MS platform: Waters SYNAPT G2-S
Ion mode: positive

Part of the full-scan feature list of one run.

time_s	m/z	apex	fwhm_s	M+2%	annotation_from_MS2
87	407.116	2.0e4	15	-
87	166.050	1.8e4	15	-
87	221.092	1.7e4	15	-	C11H13N2O3+
87	168.063	1.5e4	20	-
87	175.087	1.5e4	15	-
87	130.066	9.3e3	15	-
87	184.061	9.3e3	15	-
87	140.082	7.7e3	20	-
87	157.077	7.7e3	15	-
87	158.061	7.3e3	15	-
87	148.040	5.9e3	24	-
87	159.065	4.3e3	15	-
87	110.061	4.1e3	25	-
91	257.113	3.0e4	17	-	C11H17N2O5+
91	218.139	2.7e4	12	-
91	260.150	7.4e3	17	-
94	183.052	2.2e4	12	-
94	249.085	1.2e4	15	-
94	122.025	8.2e3	15	-
94	227.103	7.8e3	15	-
99	180.088	1.4e5	13	-	C7H10N5O+
99	262.165	9.5e4	17	-
99	290.160	9.2e4	20	-
99	303.096	5.0e4	17	-
99	181.095	1.7e4	20	-
99	381.079	1.0e4	29	-
99	334.112	9.0e3	20	-
99	226.119	6.6e3	22	-
99	226.070	4.5e3	29	-
99	238.069	4.5e3	17	-
99	152.033	4.3e3	29	-
99	253.067	4.1e3	29	-
103	231.084	2.1e5	17	-
103	167.057	7.8e4	17	-
103	243.134	4.4e4	17	-
103	346.222	3.3e4	17	-
103	247.108	3.0e4	22	-
103	182.080	1.7e4	17	-
103	312.130	1.5e4	17	-
103	223.106	1.0e4	29	-
103	393.169	9.7e3	17	-
103	245.150	8.5e3	25	-
103	112.076	8.1e3	25	-
103	199.108	7.9e3	13	-
103	138.092	7.8e3	21	-
103	288.144	7.6e3	13	-
103	334.185	7.5e3	17	-
103	272.126	5.5e3	36	-
103	212.090	5.4e3	38	-
108	173.081	7.4e4	13	-
108	206.045	6.6e4	22	-	C10H8NO4+
108	120.081	5.7e4	17	-
108	327.069	3.4e4	17	-
108	367.063	2.6e4	17	-
108	136.062	2.5e4	22	-
108	285.144	2.0e4	24	-
108	169.098	1.7e4	21	-
108	171.064	1.7e4	17	-
108	107.050	1.2e4	13	-
108	254.102	9.6e3	17	-
108	273.059	8.1e3	25	-
108	103.055	6.5e3	21	-
108	180.102	6.3e3	26	-
108	225.123	4.7e3	46	-
111	348.069	1.6e5	12	-
111	247.129	1.3e5	12	-
111	201.124	7.4e4	17	-
111	302.160	7.1e4	17	-
111	279.134	3.9e4	21	-
111	148.113	3.6e4	17	-
111	132.045	3.1e4	26	-
111	304.150	2.3e4	12	-
111	401.141	2.1e4	21	-
111	223.096	2.1e4	17	-
111	217.105	1.7e4	13	-
111	240.124	1.6e4	17	-
111	269.111	1.4e4	17	-
111	229.118	1.4e4	17	-
111	184.097	1.3e4	13	-
111	267.133	1.2e4	17	-
111	269.150	1.1e4	26	-
111	326.132	1.1e4	17	-
111	194.118	7.3e3	13	-
111	116.071	6.3e3	34	-
111	192.102	6.2e3	17	-
111	126.092	5.9e3	17	-
111	165.055	5.2e3	34	-
111	213.124	4.7e3	26	-
111	156.077	4.0e3	24	-
116	188.071	1.7e6	16	-
116	146.061	7.7e5	16	-	C9H8NO+
116	275.110	5.5e5	17	-
116	118.066	2.3e5	16	-
116	205.097	1.6e5	29	-
116	281.113	1.0e5	12	-
116	289.089	7.7e4	21	-
116	132.081	3.9e4	25	-
116	235.108	3.8e4	12	-
116	115.055	2.6e4	34	-
116	399.126	2.0e4	29	-
116	132.102	1.9e4	21	-
116	277.117	1.7e4	16	-
116	344.207	1.7e4	16	-
116	160.076	1.7e4	21	-
116	195.113	1.6e4	21	-
116	360.201	1.4e4	12	-
116	286.038	1.0e4	24	-
116	413.141	8.9e3	12	-
116	255.084	8.7e3	26	-
116	286.139	8.5e3	26	-
116	255.134	8.3e3	16	-
116	123.045	7.5e3	33	-
116	172.097	7.3e3	29	-
116	209.128	6.7e3	25	-
116	423.090	6.5e3	29	-
116	340.147	6.2e3	21	-
116	244.028	5.3e3	26	-
116	224.128	4.9e3	50	-
116	238.107	4.5e3	25	-
116	196.096	4.4e3	24	-
116	183.113	4.3e3	29	-
116	145.065	4.2e3	21	-
116	154.087	4.2e3	33	-
120	190.050	5.3e5	16	-
120	162.055	2.4e5	17	-
120	333.115	2.1e5	17	-
120	319.136	1.7e5	12	-
120	172.039	1.0e5	12	-
120	316.175	9.8e4	12	-
120	385.147	5.5e4	26	-
120	151.039	4.9e4	12	-
120	166.087	3.9e4	17	-
120	309.142	2.1e4	12	-
120	281.149	1.6e4	29	-
120	304.049	1.6e4	26	-
120	134.061	8.1e3	29	-
120	325.126	8.1e3	33	-
120	339.070	6.7e3	12	-
120	387.160	5.4e3	42	-
120	318.100	5.0e3	12	-
120	441.172	4.2e3	42	-
120	211.108	4.1e3	26	-
124	288.180	3.9e4	33	-
124	362.084	3.9e4	21	-
124	391.157	3.3e4	12	-
124	153.055	2.7e4	21	-
124	317.120	2.3e4	16	-
124	210.113	1.7e4	21	-
124	427.193	1.7e4	12	-
124	125.060	1.3e4	16	-
124	327.141	1.1e4	12	-
124	297.143	1.1e4	29	-
124	103.039	1.0e4	16	-
124	195.064	8.1e3	21	-
124	403.157	7.9e3	29	-
124	202.017	7.8e3	12	-
124	259.115	7.5e3	29	-
124	357.114	7.3e3	12	-
124	241.105	6.7e3	38	-
124	180.065	6.4e3	38	-
124	127.040	6.3e3	16	-
124	439.156	5.4e3	21	-
124	147.044	5.2e3	29	-
124	208.097	4.6e3	38	-
124	276.085	4.3e3	25	-
124	236.092	4.3e3	25	-
124	149.060	4.1e3	29	-
129	318.191	2.7e4	21	-
129	197.129	2.3e4	17	-
129	177.055	1.8e4	24	-
129	381.115	1.6e4	38	-
129	263.139	1.4e4	21	-
129	393.078	1.3e4	16	-
129	379.097	8.6e3	22	-
132	407.189	4.7e5	13	-
132	395.094	1.4e5	13	-
132	243.134	6.1e4	17	-
132	263.103	5.0e4	24	-
132	219.063	4.1e4	17	-
132	130.066	3.9e4	17	-
132	174.055	1.9e4	26	-
132	137.060	1.8e4	22	-
132	179.070	1.2e4	17	-
132	133.086	1.0e4	29	-
132	226.108	1.0e4	34	-
132	177.112	8.6e3	26	-
132	225.074	6.6e3	22	-
132	181.086	6.3e3	38	-
132	424.166	6.2e3	17	-
132	163.076	4.9e3	42	-
132	167.107	4.3e3	41	-
137	130.050	5.6e5	17	-
137	265.117	3.6e5	13	-
137	118.066	1.3e5	17	-
137	248.092	9.4e4	17	-
137	136.076	8.4e4	17	-
137	129.066	7.1e4	17	-
137	247.108	5.7e4	17	-
137	147.078	3.6e4	17	-
137	453.210	2.3e4	13	-
